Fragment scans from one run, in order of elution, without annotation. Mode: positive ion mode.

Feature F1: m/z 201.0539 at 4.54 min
189.548,100%
184.110,75%
180.539,69%
162.532,44%

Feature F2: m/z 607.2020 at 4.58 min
322.104,100%
323.106,21%
328.101,20%
319.094,11%
468.653,4%
268.096,4%
308.088,3%
324.109,3%
321.090,2%
462.144,1%

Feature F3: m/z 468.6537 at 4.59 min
328.100,100%
319.095,75%
268.095,12%
468.652,11%
329.102,8%
320.097,6%
388.103,3%
370.093,2%
330.097,2%
269.098,2%

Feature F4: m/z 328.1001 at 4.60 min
268.095,100%
328.099,69%
319.094,39%
269.097,17%
212.105,10%
184.110,9%
298.074,7%
286.106,5%
320.097,4%
310.069,4%

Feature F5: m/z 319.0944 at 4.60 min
268.095,100%
319.093,39%
269.098,16%
212.105,12%
310.073,10%
298.071,6%
316.083,6%
184.110,4%
258.078,4%
276.086,4%

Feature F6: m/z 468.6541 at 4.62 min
328.101,100%
319.095,67%
268.096,14%
468.652,9%
329.102,7%
320.097,5%
388.103,3%
321.092,3%
269.098,3%
322.105,3%

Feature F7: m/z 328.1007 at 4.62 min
268.095,100%
328.100,58%
319.094,37%
269.098,16%
212.104,12%
298.072,12%
310.072,11%
314.086,7%
305.076,7%
316.081,7%

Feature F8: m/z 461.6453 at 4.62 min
328.100,100%
319.094,56%
268.095,26%
321.090,22%
329.103,11%
320.101,11%
312.087,7%
269.098,7%
330.092,6%
374.088,5%

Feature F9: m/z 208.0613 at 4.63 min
196.553,100%
187.549,29%
184.109,24%
178.543,19%
169.537,14%
197.055,10%

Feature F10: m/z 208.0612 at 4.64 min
187.547,100%
196.552,91%
184.111,65%
178.542,45%
169.541,26%
170.041,23%
197.056,23%
205.559,19%

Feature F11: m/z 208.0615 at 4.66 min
196.553,100%
178.542,55%
187.550,54%
205.556,43%
184.111,27%

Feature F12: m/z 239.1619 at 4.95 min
204.062,100%
215.071,67%
190.046,62%
184.112,43%
212.106,42%
195.059,42%
239.158,41%
186.053,34%
177.049,30%
181.043,28%

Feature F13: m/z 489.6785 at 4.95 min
333.113,100%
342.119,93%
328.102,28%
489.680,24%
319.097,19%
268.097,12%
343.120,8%
334.113,8%
314.086,8%
305.080,6%

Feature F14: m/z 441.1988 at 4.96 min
342.117,100%
333.111,68%
328.101,31%
268.096,29%
319.095,19%
314.087,18%
343.119,14%
269.099,7%
334.112,5%
388.106,5%

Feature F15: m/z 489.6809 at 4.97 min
342.118,100%
333.113,96%
328.102,28%
319.097,22%
489.679,19%
268.097,15%
314.086,12%
343.120,8%
334.114,7%
305.081,7%

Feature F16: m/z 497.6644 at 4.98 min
341.099,100%
268.097,65%
342.099,19%
386.068,16%
370.073,15%
327.082,11%
269.100,10%
343.097,5%
340.099,4%
387.071,3%

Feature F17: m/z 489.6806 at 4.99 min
342.118,100%
333.113,99%
328.102,29%
489.679,27%
319.096,22%
268.097,12%
314.086,10%
343.120,10%
334.114,7%
305.080,7%

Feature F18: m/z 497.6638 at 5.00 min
341.098,100%
268.096,72%
370.073,21%
342.099,20%
386.068,20%
327.084,13%
269.099,12%
340.100,6%
387.069,5%
414.100,4%

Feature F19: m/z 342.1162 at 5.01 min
268.096,100%
342.117,31%
328.102,30%
314.085,23%
333.111,22%
269.099,15%
319.096,11%
258.079,9%
240.070,8%
212.107,7%

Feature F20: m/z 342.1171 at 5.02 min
268.096,100%
328.101,33%
342.116,29%
314.086,27%
319.094,20%
333.110,19%
269.099,17%
305.082,12%
316.083,11%
258.081,9%

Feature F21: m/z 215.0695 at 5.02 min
212.106,100%
184.111,46%
204.062,41%
113.963,34%
111.115,33%
190.086,25%
172.038,24%
162.093,23%
131.928,22%
213.113,22%

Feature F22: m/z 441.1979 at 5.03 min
342.117,100%
333.111,78%
328.100,42%
314.084,24%
268.096,22%
319.094,21%
398.089,16%
343.120,14%
334.112,11%
416.101,11%

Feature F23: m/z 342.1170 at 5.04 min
268.096,100%
328.099,39%
342.115,30%
314.086,21%
333.111,19%
269.099,18%
305.078,13%
298.075,11%
319.095,11%
212.103,10%

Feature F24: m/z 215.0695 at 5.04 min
212.107,100%
162.091,48%
184.110,44%
215.071,39%
190.086,33%
111.116,28%
181.037,25%
204.063,22%
195.059,20%

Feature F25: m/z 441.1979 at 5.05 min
342.117,100%
333.111,67%
328.102,30%
268.096,20%
319.096,15%
314.085,13%
343.119,10%
334.114,8%
416.104,5%
305.081,4%

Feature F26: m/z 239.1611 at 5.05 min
190.048,100%
204.064,80%
215.064,74%
212.108,63%
239.161,45%
206.064,38%
195.057,33%

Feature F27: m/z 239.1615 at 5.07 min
239.160,100%
204.064,80%
190.047,54%
212.106,51%
184.111,43%
186.051,40%
215.068,24%

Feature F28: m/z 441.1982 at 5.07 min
342.117,100%
333.111,68%
328.101,30%
268.096,25%
319.096,18%
314.084,14%
334.111,10%
343.120,9%
388.105,5%
305.079,4%

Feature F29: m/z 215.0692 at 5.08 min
111.116,100%
212.105,74%
190.045,66%
184.110,62%
188.109,47%
190.084,40%

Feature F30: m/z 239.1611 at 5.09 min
190.048,100%
204.062,60%
239.160,57%
181.040,45%
184.112,29%
215.070,29%

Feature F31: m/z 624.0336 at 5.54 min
622.029,100%
540.006,13%
477.987,8%
475.992,5%
558.018,4%
415.972,4%
393.968,4%
624.031,3%
413.981,3%
331.954,3%

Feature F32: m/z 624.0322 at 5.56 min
622.029,100%
540.003,14%
477.988,7%
558.016,6%
455.986,4%
413.975,3%
475.995,3%
541.003,3%
393.970,3%
415.970,2%

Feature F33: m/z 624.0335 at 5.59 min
622.029,100%
540.005,20%
477.984,7%
624.032,4%
475.993,4%
455.990,4%
393.968,4%
558.017,4%
331.951,3%
413.976,3%

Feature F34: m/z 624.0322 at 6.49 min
622.029,100%
540.002,17%
393.972,7%
558.012,7%
477.988,7%
475.996,4%
455.987,4%
457.984,4%
415.976,3%
541.009,3%

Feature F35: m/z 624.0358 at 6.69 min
622.029,100%
540.005,10%
477.987,7%
393.968,5%
558.012,4%
475.991,3%
455.988,3%
415.971,3%
351.957,2%
624.035,2%

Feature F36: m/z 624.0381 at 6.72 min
622.029,100%
540.005,19%
477.987,7%
475.992,7%
393.970,6%
558.018,6%
455.986,5%
413.978,3%
331.951,3%
125.992,3%

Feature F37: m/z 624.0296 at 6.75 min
622.029,100%
540.006,16%
393.968,6%
477.991,6%
558.015,5%
415.970,4%
475.992,4%
413.975,3%
289.942,3%
331.954,3%

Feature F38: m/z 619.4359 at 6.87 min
540.004,100%
477.983,29%
393.970,21%
558.015,21%
351.958,21%
619.444,19%
415.973,16%
475.992,14%
331.950,13%
290.931,10%

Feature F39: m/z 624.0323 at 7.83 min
622.029,100%
540.005,17%
477.986,6%
393.972,5%
558.016,5%
475.995,5%
331.952,4%
413.976,3%
624.034,3%
415.972,3%

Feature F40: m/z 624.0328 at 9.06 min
622.029,100%
540.003,14%
558.013,9%
477.987,9%
475.994,5%
624.034,4%
455.990,4%
291.936,3%
351.958,3%
329.959,3%

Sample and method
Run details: material: retention time standard mix; run type: standard
Study: 3D Nightshades Soils, Blanks, Standards
